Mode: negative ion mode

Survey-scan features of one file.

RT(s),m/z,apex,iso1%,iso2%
1129,103.924,1.5e1,-,-
1129,294.839,8.1e0,-,-
1129,233.825,5.1e0,-,-
1130,352.863,1.4e1,-,-
1131,206.978,2.6e1,-,-
1131,134.989,2.4e1,-,-
1131,116.931,2.1e1,-,-
1132,134.993,1.1e1,-,-
1132,146.905,8.1e0,-,-
1132,570.704,1.0e1,-,-
1132,424.799,6.1e0,-,-
1132,144.958,5.6e0,-,-
1133,160.893,1.6e1,-,-
1133,100.934,6.4e0,-,-
1133,218.873,1.6e1,-,-
1133,115.919,5.1e0,-,-
1133,330.795,5.1e0,-,-
1134,162.987,2.7e1,-,-
1135,334.784,5.1e0,-,-
1135,205.866,5.1e0,-,-
1135,164.899,1.0e1,-,-
1136,469.795,1.1e1,-,-
1136,158.901,6.4e0,-,-
1136,144.899,6.1e0,-,-
1136,379.769,5.1e0,-,-
1136,130.893,5.1e0,-,-
1138,152.901,1.2e1,-,-
1138,142.951,5.1e0,-,-
1138,262.867,2.3e1,-,-
1138,217.869,1.7e1,-,-
1138,190.874,9.1e0,-,-
1138,161.900,9.1e0,-,-
1139,114.944,6.1e0,-,-
1139,105.936,5.1e0,-,-
1140,206.978,2.0e1,-,-
1140,235.929,9.1e0,-,-
1141,183.015,1.7e1,-,-
1141,145.928,1.1e1,-,-
1142,146.941,2.5e1,-,-
1142,162.895,1.6e1,-,-
1142,137.012,5.7e1,-,-
1142,190.931,2.6e1,-,-
1142,469.789,1.2e1,-,-
1142,100.932,4.1e0,-,-
1143,152.899,1.0e1,-,-
1144,730.621,4.1e0,-,-
1144,174.882,1.6e1,-,-
1144,161.888,8.1e0,-,-
1145,164.897,8.8e0,-,-
1145,387.785,4.1e0,-,-
1146,162.897,2.4e1,-,-
1146,416.793,5.1e0,-,-
1146,496.733,4.1e0,-,-
1146,162.990,1.5e1,-,-
1147,206.977,2.2e1,-,-
1147,218.879,1.7e1,-,-
1147,160.898,1.4e1,-,-
1148,145.936,1.8e1,-,-
1148,101.944,9.0e0,-,-
1148,129.883,6.1e0,-,-
1148,340.846,5.1e0,-,-
1149,352.861,1.0e1,-,-
1149,146.941,2.3e1,-,-
1150,158.893,7.1e0,-,-
1150,447.792,4.1e0,-,-
1151,262.858,1.6e1,-,-
1151,183.023,1.5e1,-,-
1151,105.939,1.0e1,-,-
1151,117.938,5.1e0,-,-
1151,174.883,1.2e1,-,-
1151,172.866,7.1e0,-,-
1151,278.852,4.1e0,-,-
1152,206.972,2.6e1,-,-
1152,615.711,8.1e0,-,-
1153,103.924,1.6e1,-,-
1153,164.897,1.0e1,-,-
1153,152.902,1.0e1,-,-
1154,183.019,1.7e1,-,-
1154,159.898,1.3e1,-,-
1155,230.867,6.1e0,-,-
1155,379.786,5.1e0,-,-
1155,156.894,1.5e1,-,-
1155,134.872,4.7e0,-,-
1156,119.000,9.1e0,-,-
1156,195.929,5.1e0,-,-
1156,162.986,1.4e1,-,-
1156,210.954,6.1e0,-,-
1157,323.901,7.1e0,-,-
1157,101.941,6.1e0,-,-
1158,164.901,6.6e0,-,-
1159,118.995,1.1e1,-,-
1159,101.949,6.1e0,-,-
1161,162.990,1.7e1,-,-
1161,160.897,1.3e1,-,-
1161,174.879,1.0e1,-,-
1161,336.864,5.1e0,-,-
1161,210.950,7.1e0,-,-
1161,615.745,4.1e0,-,-
1162,206.977,2.2e1,-,-
1162,156.900,9.1e0,-,-
1162,144.899,7.1e0,-,-
1163,421.792,5.1e0,-,-
1164,352.864,1.3e1,-,-
1164,180.899,9.1e0,-,-
1164,440.819,5.1e0,-,-
1164,235.935,4.1e0,-,-
1165,103.923,1.6e1,-,-
1165,453.791,6.1e0,-,-
1166,156.892,7.8e0,-,-
1166,118.992,7.9e0,-,-
1167,158.902,7.1e0,-,-
1167,101.946,6.2e0,-,-
